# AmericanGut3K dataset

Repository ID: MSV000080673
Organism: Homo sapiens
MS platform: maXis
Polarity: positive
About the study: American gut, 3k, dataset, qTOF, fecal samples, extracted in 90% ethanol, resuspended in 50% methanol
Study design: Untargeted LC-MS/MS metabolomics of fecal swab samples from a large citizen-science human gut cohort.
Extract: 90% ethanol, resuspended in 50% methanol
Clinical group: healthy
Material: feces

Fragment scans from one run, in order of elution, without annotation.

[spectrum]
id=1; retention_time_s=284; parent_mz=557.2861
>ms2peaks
117.099 / 6
124.082 / 6
134.095 / 5
301.217 / 4
309.083 / 3
390.212 / 4
485.351 / 5
541.394 / 13
555.257 / 5
557.291 / 100

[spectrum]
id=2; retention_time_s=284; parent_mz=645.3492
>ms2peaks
89.059 / 8
121.099 / 8
158.988 / 8
177.113 / 9
251.185 / 8
346.372 / 12
453.189 / 8
601.948 / 8
643.259 / 10
645.346 / 100

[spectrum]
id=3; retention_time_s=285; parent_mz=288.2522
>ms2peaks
89.078 / 6
97.100 / 4
138.086 / 5
184.201 / 4
187.081 / 4
193.192 / 5
242.246 / 14
268.063 / 4
270.243 / 6
288.255 / 100

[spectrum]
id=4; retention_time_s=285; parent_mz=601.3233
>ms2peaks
80.053 / 7
89.064 / 8
144.095 / 7
289.153 / 7
479.217 / 6
536.998 / 7
539.242 / 9
598.317 / 9
599.250 / 18
601.315 / 100

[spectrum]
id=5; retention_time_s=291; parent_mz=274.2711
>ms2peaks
85.006 / 7
106.087 / 12
152.944 / 5
220.888 / 4
225.162 / 7
241.877 / 4
256.263 / 15
257.266 / 4
269.893 / 6
274.274 / 100

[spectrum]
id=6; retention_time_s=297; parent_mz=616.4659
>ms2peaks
133.088 / 55
243.944 / 66
244.927 / 60
245.935 / 54
247.938 / 68
274.936 / 82
287.945 / 83
331.957 / 60
415.975 / 62
540.006 / 100

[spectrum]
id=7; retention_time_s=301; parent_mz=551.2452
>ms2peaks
143.086 / 15
149.023 / 26
193.048 / 43
341.084 / 10
371.186 / 11
385.094 / 53
386.099 / 15
433.221 / 12
491.228 / 30
551.251 / 100

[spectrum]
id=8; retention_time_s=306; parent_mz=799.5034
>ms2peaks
98.984 / 100
173.130 / 15
267.172 / 46
268.184 / 6
471.264 / 8
533.339 / 57
534.339 / 14
555.295 / 6
615.275 / 6
797.318 / 9

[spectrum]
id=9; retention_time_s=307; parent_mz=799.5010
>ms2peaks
98.984 / 100
116.996 / 12
173.127 / 14
253.198 / 6
267.175 / 32
471.248 / 6
533.338 / 79
534.314 / 9
534.345 / 10
535.342 / 6

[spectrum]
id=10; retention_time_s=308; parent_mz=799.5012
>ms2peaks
98.983 / 100
116.994 / 10
133.088 / 9
171.115 / 8
267.170 / 33
411.200 / 10
533.335 / 30
534.335 / 16
719.491 / 8
797.324 / 22

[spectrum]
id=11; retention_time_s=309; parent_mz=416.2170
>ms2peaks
119.085 / 100
120.090 / 13
135.082 / 26
387.172 / 5
391.151 / 7

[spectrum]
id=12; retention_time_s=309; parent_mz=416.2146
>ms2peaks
119.085 / 100
120.086 / 11
135.079 / 17
281.139 / 6
409.150 / 4

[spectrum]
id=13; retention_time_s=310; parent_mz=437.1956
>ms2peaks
163.989 / 43
254.027 / 54
317.191 / 41
357.132 / 46
359.167 / 68
391.150 / 54
406.162 / 59
407.119 / 54
414.144 / 46
430.142 / 100

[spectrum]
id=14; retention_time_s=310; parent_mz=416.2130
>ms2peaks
119.085 / 100
120.088 / 9
135.079 / 17
221.153 / 4

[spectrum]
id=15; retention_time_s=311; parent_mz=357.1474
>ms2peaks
91.056 / 8
109.101 / 8
121.101 / 8
147.119 / 8
159.047 / 8
255.175 / 9
279.085 / 8
332.187 / 9
355.239 / 8
357.148 / 100

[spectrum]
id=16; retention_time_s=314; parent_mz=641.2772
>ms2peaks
108.094 / 17
199.150 / 18
259.173 / 21
461.216 / 25
521.222 / 30
579.282 / 17
581.266 / 33
638.380 / 16
639.297 / 36
641.271 / 100

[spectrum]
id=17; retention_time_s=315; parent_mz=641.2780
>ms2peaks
146.104 / 3
157.098 / 4
199.147 / 16
401.192 / 4
461.222 / 7
521.237 / 7
581.261 / 11
582.267 / 4
639.302 / 22
641.279 / 100

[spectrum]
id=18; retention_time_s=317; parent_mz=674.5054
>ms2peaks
77.063 / 16
87.043 / 14
117.090 / 50
199.123 / 20
216.185 / 14
233.175 / 25
249.094 / 12
502.140 / 13
657.467 / 24
674.498 / 100

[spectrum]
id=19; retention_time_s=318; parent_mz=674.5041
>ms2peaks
95.086 / 21
117.087 / 22
155.073 / 17
357.152 / 38
359.147 / 19
555.296 / 21
558.652 / 16
657.482 / 40
658.487 / 38
674.510 / 100

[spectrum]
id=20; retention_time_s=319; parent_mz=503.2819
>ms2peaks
137.103 / 8
145.098 / 11
187.144 / 9
247.171 / 14
272.145 / 10
273.013 / 11
307.189 / 13
367.204 / 9
449.182 / 8
503.285 / 100

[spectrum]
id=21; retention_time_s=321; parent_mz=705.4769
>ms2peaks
201.164 / 5
247.170 / 6
339.267 / 11
357.278 / 100
358.284 / 32
359.286 / 6
375.289 / 5
410.325 / 4
415.281 / 8

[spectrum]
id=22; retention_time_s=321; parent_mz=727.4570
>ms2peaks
248.188 / 5
358.281 / 5
410.322 / 4
413.260 / 5
415.281 / 100
416.280 / 24
433.290 / 34
721.312 / 5
725.340 / 9

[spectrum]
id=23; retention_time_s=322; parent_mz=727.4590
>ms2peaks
357.275 / 5
358.281 / 12
415.211 / 6
415.283 / 100
416.288 / 21
433.288 / 19
434.299 / 5
665.308 / 6
721.308 / 6
725.347 / 9

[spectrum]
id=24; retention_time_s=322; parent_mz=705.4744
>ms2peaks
187.149 / 5
195.140 / 6
339.264 / 5
340.272 / 4
357.278 / 100
358.283 / 24
359.281 / 5
375.290 / 11

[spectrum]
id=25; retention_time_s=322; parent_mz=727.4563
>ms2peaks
357.280 / 5
358.281 / 6
365.209 / 6
415.281 / 100
416.282 / 17
433.289 / 19
434.293 / 6
605.289 / 8
724.316 / 7
725.334 / 16

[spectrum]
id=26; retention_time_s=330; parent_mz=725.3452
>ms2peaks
119.087 / 19
129.068 / 14
170.110 / 14
183.115 / 21
487.231 / 15
607.278 / 20
665.304 / 35
667.293 / 30
723.353 / 23
725.338 / 100

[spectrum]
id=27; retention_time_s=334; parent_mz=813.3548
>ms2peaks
173.094 / 6
197.132 / 7
455.217 / 6
571.294 / 6
632.301 / 7
693.313 / 10
753.332 / 21
754.334 / 9
811.366 / 15
813.347 / 100

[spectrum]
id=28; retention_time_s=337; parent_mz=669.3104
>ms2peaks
133.105 / 11
369.203 / 10
427.242 / 14
488.275 / 10
547.296 / 11
607.303 / 14
609.285 / 42
610.288 / 12
667.329 / 79
669.314 / 100

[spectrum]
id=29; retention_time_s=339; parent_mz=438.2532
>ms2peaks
135.118 / 31
177.163 / 43
180.955 / 24
317.206 / 48
319.192 / 86
377.230 / 69
378.231 / 25
379.211 / 100
380.213 / 26
391.264 / 24

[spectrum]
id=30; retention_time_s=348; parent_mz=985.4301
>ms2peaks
171.116 / 17
197.136 / 9
385.176 / 20
625.294 / 12
865.464 / 9
866.374 / 10
925.409 / 19
926.424 / 20
983.444 / 25
985.418 / 100

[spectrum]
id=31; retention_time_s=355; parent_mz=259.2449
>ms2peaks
212.236 / 10
230.248 / 100
231.251 / 14
240.234 / 39
241.232 / 5
259.246 / 31

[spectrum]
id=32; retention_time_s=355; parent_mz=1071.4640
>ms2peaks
81.072 / 8
349.200 / 8
385.176 / 11
510.294 / 12
592.301 / 11
622.730 / 10
960.227 / 9
1011.445 / 10
1069.485 / 27
1071.464 / 100

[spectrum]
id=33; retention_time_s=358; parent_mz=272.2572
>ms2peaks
177.164 / 8
202.215 / 8
212.199 / 4
212.242 / 8
213.199 / 7
230.214 / 5
230.248 / 62
231.252 / 22
254.246 / 5
272.261 / 100

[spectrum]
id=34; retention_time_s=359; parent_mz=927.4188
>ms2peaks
687.344 / 10
807.544 / 10
826.548 / 27
827.562 / 19
865.434 / 14
867.381 / 24
868.403 / 12
923.007 / 10
925.436 / 62
927.423 / 100

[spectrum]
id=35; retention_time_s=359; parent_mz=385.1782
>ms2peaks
95.083 / 12
203.194 / 7
233.232 / 6
266.963 / 6
320.144 / 5
343.190 / 7
359.233 / 6
360.222 / 9
383.287 / 7
385.181 / 100

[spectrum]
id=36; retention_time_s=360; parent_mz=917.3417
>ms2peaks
124.082 / 4
149.025 / 16
169.104 / 6
193.050 / 18
377.249 / 6
577.133 / 100
578.133 / 34
579.142 / 6
831.449 / 6
913.381 / 5

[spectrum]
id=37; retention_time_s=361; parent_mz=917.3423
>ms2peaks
149.023 / 21
165.073 / 5
191.076 / 5
193.050 / 15
377.248 / 6
385.097 / 9
576.991 / 5
577.132 / 100
578.131 / 19
579.142 / 7

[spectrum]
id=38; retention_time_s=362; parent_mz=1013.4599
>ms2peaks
119.087 / 24
211.151 / 18
653.325 / 19
831.414 / 16
913.605 / 15
953.437 / 18
954.474 / 17
1009.468 / 26
1011.490 / 62
1013.469 / 100

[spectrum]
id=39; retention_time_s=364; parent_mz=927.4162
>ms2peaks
305.231 / 8
339.303 / 7
525.260 / 6
627.322 / 7
807.366 / 10
867.405 / 26
868.406 / 10
925.434 / 24
925.541 / 8
927.422 / 100

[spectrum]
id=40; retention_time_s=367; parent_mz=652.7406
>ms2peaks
85.102 / 28
89.059 / 93
133.085 / 100
177.114 / 74
247.205 / 24
291.235 / 25
407.205 / 34
495.251 / 25
650.747 / 30
652.737 / 65

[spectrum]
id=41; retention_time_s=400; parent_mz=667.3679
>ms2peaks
325.276 / 9
545.347 / 7
547.329 / 6
548.326 / 7
605.362 / 6
607.350 / 19
663.465 / 12
664.470 / 12
665.391 / 21
667.370 / 100

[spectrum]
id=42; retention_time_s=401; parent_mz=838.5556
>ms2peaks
89.058 / 28
133.087 / 38
247.203 / 54
291.234 / 23
777.448 / 29
779.405 / 27
834.611 / 19
835.435 / 40
835.615 / 24
838.554 / 100

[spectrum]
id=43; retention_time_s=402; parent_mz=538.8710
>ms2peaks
87.042 / 24
89.059 / 84
133.085 / 100
210.117 / 22
254.142 / 27
276.155 / 29
439.235 / 29
497.279 / 26
530.360 / 77
538.873 / 38

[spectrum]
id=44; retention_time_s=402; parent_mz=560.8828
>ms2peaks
133.085 / 75
166.085 / 50
232.131 / 41
259.243 / 65
319.272 / 49
379.281 / 42
461.268 / 44
499.322 / 48
552.375 / 52
560.888 / 100

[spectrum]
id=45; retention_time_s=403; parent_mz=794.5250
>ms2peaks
89.060 / 23
133.086 / 20
177.122 / 12
205.108 / 13
247.211 / 14
273.218 / 12
737.341 / 13
747.484 / 15
790.600 / 13
794.526 / 100

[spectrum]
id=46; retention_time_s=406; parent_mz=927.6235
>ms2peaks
89.060 / 6
133.088 / 6
177.114 / 5
865.443 / 4
923.489 / 10
923.675 / 14
924.496 / 8
924.677 / 5
925.482 / 28
927.623 / 100

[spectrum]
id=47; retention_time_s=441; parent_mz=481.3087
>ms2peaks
89.060 / 16
133.085 / 21
166.091 / 6
177.110 / 11
283.180 / 4
283.263 / 60
284.264 / 15
479.334 / 4
479.402 / 10
481.307 / 100

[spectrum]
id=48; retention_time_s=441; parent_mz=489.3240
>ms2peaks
89.060 / 22
133.085 / 40
177.112 / 17
210.123 / 6
283.261 / 30
373.213 / 10
478.335 / 22
478.834 / 6
479.334 / 6
489.325 / 100

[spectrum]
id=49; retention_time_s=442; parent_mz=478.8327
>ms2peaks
85.100 / 9
89.060 / 70
133.087 / 56
166.089 / 21
177.111 / 32
221.135 / 10
283.264 / 100
284.268 / 18
373.210 / 19
463.257 / 9

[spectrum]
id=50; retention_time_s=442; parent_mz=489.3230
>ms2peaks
89.061 / 10
133.084 / 13
177.112 / 12
232.128 / 7
254.144 / 6
283.262 / 16
478.333 / 8
478.822 / 6
487.358 / 5
489.322 / 100

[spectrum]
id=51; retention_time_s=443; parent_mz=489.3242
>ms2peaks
89.059 / 13
133.084 / 11
177.114 / 28
188.106 / 7
283.261 / 20
333.185 / 8
373.212 / 6
478.337 / 16
479.336 / 6
489.323 / 100

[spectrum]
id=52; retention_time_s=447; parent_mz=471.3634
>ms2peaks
95.084 / 9
97.098 / 5
133.088 / 9
309.282 / 7
351.180 / 5
355.278 / 5
433.464 / 5
433.748 / 5
469.313 / 58
471.363 / 100

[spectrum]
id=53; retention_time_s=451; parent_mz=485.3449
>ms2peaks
137.134 / 6
148.098 / 5
149.123 / 6
237.183 / 5
293.283 / 6
315.121 / 5
345.219 / 5
427.323 / 6
451.253 / 6
485.345 / 100

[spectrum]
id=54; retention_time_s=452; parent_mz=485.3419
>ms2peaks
102.067 / 5
177.115 / 4
256.128 / 6
263.141 / 5
276.157 / 11
301.219 / 4
305.886 / 4
374.215 / 4
427.339 / 7
485.343 / 100

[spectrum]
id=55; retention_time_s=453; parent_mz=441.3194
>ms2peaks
109.099 / 9
162.908 / 8
187.025 / 6
261.249 / 7
263.258 / 7
268.183 / 8
272.092 / 6
323.292 / 7
416.261 / 6
441.320 / 100

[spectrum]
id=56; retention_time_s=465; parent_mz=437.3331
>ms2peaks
98.983 / 100
151.149 / 8
198.991 / 10
239.147 / 9
248.006 / 10
315.309 / 7
373.818 / 14
396.168 / 8
400.315 / 10
435.345 / 7

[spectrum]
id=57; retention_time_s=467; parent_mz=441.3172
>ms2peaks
85.097 / 10
131.093 / 10
133.081 / 9
167.177 / 15
285.208 / 12
417.709 / 11
438.502 / 10
439.307 / 10
439.505 / 13
441.316 / 100

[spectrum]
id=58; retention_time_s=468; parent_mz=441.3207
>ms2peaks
148.087 / 8
163.148 / 8
177.123 / 8
177.167 / 9
205.126 / 10
217.190 / 7
384.317 / 7
395.305 / 7
439.254 / 7
441.321 / 100

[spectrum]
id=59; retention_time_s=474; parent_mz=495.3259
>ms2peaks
89.060 / 14
117.092 / 4
133.087 / 22
175.093 / 4
177.114 / 15
199.124 / 5
311.238 / 5
311.295 / 90
312.297 / 22
495.324 / 100

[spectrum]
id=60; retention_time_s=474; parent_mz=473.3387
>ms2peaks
89.058 / 12
133.086 / 23
177.111 / 13
265.164 / 9
311.293 / 100
312.295 / 27
470.359 / 11
471.331 / 11
471.363 / 13
473.343 / 7

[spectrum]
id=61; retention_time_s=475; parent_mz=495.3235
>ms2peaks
87.043 / 3
89.060 / 14
133.087 / 24
177.115 / 8
199.124 / 4
221.138 / 4
311.294 / 68
312.298 / 13
313.301 / 4
495.325 / 100

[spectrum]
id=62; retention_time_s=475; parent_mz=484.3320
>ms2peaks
89.061 / 10
111.115 / 8
133.084 / 9
144.073 / 13
173.151 / 8
232.139 / 7
267.263 / 7
311.296 / 100
312.295 / 20
313.298 / 7

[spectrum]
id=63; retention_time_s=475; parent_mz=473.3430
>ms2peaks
89.059 / 21
124.078 / 6
133.086 / 49
155.097 / 9
169.812 / 8
177.112 / 22
311.295 / 100
312.297 / 27
470.346 / 6
471.325 / 16

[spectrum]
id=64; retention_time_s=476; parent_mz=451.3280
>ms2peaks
89.059 / 33
98.984 / 15
111.119 / 21
133.084 / 32
177.111 / 29
183.138 / 13
183.171 / 24
268.271 / 13
311.296 / 100
312.298 / 33

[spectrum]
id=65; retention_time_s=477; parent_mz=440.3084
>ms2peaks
89.056 / 30
125.134 / 20
263.304 / 30
311.258 / 22
311.294 / 100
312.292 / 20
345.177 / 23
379.207 / 20
425.388 / 26
438.512 / 25

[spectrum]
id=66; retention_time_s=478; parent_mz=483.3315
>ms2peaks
115.110 / 6
133.085 / 16
177.114 / 5
185.135 / 4
267.274 / 4
311.295 / 8
368.414 / 5
463.399 / 5
481.262 / 5
483.327 / 100

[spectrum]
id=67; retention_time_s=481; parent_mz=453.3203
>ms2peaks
98.984 / 11
117.093 / 11
131.090 / 7
195.117 / 5
200.204 / 5
267.262 / 5
283.170 / 5
395.206 / 6
436.283 / 5
453.317 / 100

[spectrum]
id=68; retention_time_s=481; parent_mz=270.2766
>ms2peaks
83.084 / 7
85.096 / 4
98.985 / 5
125.962 / 7
151.149 / 5
252.272 / 8
270.279 / 100

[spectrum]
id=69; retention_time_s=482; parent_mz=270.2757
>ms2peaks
83.086 / 7
108.039 / 6
127.112 / 7
228.245 / 7
270.277 / 100

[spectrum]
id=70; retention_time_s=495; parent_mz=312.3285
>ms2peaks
97.093 / 7
181.194 / 7
289.862 / 5
310.318 / 14
312.326 / 100

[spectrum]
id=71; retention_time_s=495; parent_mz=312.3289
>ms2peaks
89.059 / 60
222.959 / 38
267.896 / 35
270.274 / 48
292.229 / 32
294.219 / 40
310.319 / 100

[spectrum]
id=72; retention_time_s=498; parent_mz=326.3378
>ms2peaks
89.061 / 12
139.061 / 8
149.133 / 7
186.231 / 11
281.193 / 9
282.281 / 5
284.301 / 17
324.294 / 8
326.341 / 100

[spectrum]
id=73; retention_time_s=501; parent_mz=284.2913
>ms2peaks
84.078 / 4
95.087 / 8
179.232 / 6
186.842 / 4
195.120 / 3
240.274 / 6
243.878 / 4
284.293 / 100

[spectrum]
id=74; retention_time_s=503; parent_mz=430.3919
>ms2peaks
81.069 / 9
109.100 / 100
110.104 / 24
127.115 / 7
128.112 / 6
194.997 / 10
197.015 / 9
393.373 / 17
411.383 / 8
412.395 / 11

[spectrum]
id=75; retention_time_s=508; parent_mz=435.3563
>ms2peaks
98.984 / 100
116.994 / 15
215.981 / 5
229.003 / 5
282.105 / 4
433.295 / 14

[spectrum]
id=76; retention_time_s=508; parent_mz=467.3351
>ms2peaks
95.084 / 10
99.119 / 8
124.078 / 10
239.148 / 12
266.283 / 9
297.202 / 11
341.293 / 10
421.359 / 9
464.287 / 10
467.331 / 100

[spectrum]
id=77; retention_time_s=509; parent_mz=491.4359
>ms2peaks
86.103 / 10
90.064 / 7
98.984 / 6
177.155 / 6
309.785 / 7
311.295 / 100
312.302 / 23
341.343 / 11
377.190 / 8
491.429 / 17

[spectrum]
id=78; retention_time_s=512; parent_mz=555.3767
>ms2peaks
86.061 / 75
87.043 / 81
117.093 / 100
175.134 / 45
233.185 / 67
254.247 / 45
346.245 / 47
375.366 / 63
535.446 / 52
552.438 / 63

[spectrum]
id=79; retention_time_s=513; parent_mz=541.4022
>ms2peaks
87.044 / 15
102.070 / 8
117.087 / 14
175.139 / 10
282.279 / 31
299.308 / 11
359.081 / 11
538.533 / 13
538.587 / 12
541.408 / 100

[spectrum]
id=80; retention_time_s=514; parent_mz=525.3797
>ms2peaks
87.042 / 43
89.063 / 75
97.097 / 45
109.098 / 58
154.006 / 44
257.195 / 100
257.247 / 38
403.223 / 58
509.412 / 39
522.608 / 77

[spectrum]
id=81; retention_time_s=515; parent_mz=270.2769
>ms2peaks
83.085 / 18
108.090 / 19
254.252 / 18
270.277 / 100

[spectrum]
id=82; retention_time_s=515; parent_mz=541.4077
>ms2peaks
87.045 / 6
117.098 / 6
153.105 / 6
282.280 / 13
283.285 / 11
538.380 / 20
538.536 / 13
538.601 / 9
538.820 / 7
541.405 / 100

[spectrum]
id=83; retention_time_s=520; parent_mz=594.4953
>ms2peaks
117.089 / 8
160.119 / 6
175.128 / 8
310.312 / 25
311.296 / 9
339.323 / 100
340.331 / 14
577.472 / 11
578.467 / 7
594.496 / 17

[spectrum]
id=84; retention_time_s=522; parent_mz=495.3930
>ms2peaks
98.984 / 100
116.993 / 5
267.171 / 14
285.181 / 5
435.362 / 14
457.347 / 9

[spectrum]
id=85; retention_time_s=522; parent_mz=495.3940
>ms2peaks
98.984 / 100
116.994 / 8
267.173 / 14
268.169 / 6
435.360 / 23
436.365 / 7
457.341 / 8

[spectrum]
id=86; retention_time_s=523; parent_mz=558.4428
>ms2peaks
87.045 / 6
89.062 / 9
124.087 / 73
125.090 / 8
157.121 / 5
257.196 / 13
457.358 / 5
499.291 / 5
555.425 / 100
556.434 / 36

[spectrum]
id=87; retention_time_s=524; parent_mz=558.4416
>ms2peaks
87.037 / 10
98.986 / 10
117.091 / 5
124.087 / 100
125.090 / 8
257.189 / 5
555.368 / 6
555.422 / 51
556.383 / 9
556.426 / 20

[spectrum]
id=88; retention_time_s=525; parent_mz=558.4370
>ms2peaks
123.089 / 9
124.086 / 100
125.089 / 9
436.359 / 6
555.380 / 5
555.420 / 20
556.424 / 9

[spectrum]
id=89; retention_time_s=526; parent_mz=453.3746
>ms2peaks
98.984 / 100
169.196 / 8
185.187 / 8
267.177 / 7
268.178 / 9
278.245 / 5
281.112 / 5
354.363 / 5
435.359 / 7
451.166 / 5

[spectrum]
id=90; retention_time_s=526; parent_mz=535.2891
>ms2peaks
81.032 / 10
101.066 / 9
159.901 / 11
198.909 / 100
200.907 / 20
281.298 / 11
282.277 / 29
311.293 / 15
533.317 / 10
533.379 / 14

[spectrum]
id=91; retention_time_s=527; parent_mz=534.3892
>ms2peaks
101.070 / 37
117.092 / 23
198.910 / 100
264.193 / 22
282.283 / 38
283.282 / 21
331.072 / 23
531.318 / 20
532.311 / 20
532.394 / 25

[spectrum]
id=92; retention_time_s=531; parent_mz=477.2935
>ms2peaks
98.983 / 100
116.994 / 6
267.172 / 16
435.360 / 18
436.360 / 6

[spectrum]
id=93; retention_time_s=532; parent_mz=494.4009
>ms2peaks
98.984 / 100
116.995 / 6
267.172 / 15
435.363 / 17
436.362 / 4

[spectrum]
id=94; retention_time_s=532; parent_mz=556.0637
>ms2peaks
115.076 / 10
117.091 / 15
121.107 / 5
124.087 / 100
125.084 / 6
175.131 / 15
186.127 / 8
233.173 / 5
553.872 / 6
554.347 / 5

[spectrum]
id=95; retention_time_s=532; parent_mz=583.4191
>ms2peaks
117.092 / 12
121.099 / 9
148.087 / 11
198.914 / 12
205.114 / 10
282.285 / 13
559.386 / 12
580.244 / 17
581.276 / 9
583.424 / 100

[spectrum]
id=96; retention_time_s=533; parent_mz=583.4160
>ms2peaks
121.101 / 14
131.107 / 10
237.179 / 12
258.005 / 9
269.945 / 10
317.268 / 9
456.331 / 10
466.179 / 13
535.542 / 10
583.412 / 100

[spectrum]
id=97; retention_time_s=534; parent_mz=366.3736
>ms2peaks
138.140 / 12
144.134 / 17
162.902 / 12
175.136 / 22
252.228 / 16
349.347 / 14
350.344 / 20
364.168 / 15
364.355 / 15
366.376 / 100

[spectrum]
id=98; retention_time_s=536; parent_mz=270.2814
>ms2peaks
85.098 / 74
100.989 / 69
133.100 / 90
191.177 / 100
227.256 / 54

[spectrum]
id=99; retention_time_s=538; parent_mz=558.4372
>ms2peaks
87.044 / 12
98.983 / 7
117.088 / 12
124.087 / 100
125.043 / 7
125.067 / 7
125.088 / 21
175.131 / 20
221.157 / 10
389.249 / 8

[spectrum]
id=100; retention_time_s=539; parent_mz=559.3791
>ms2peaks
87.043 / 8
117.090 / 11
124.087 / 100
125.087 / 7
175.131 / 6
176.133 / 5
233.175 / 5
282.282 / 4
556.370 / 6
559.380 / 13
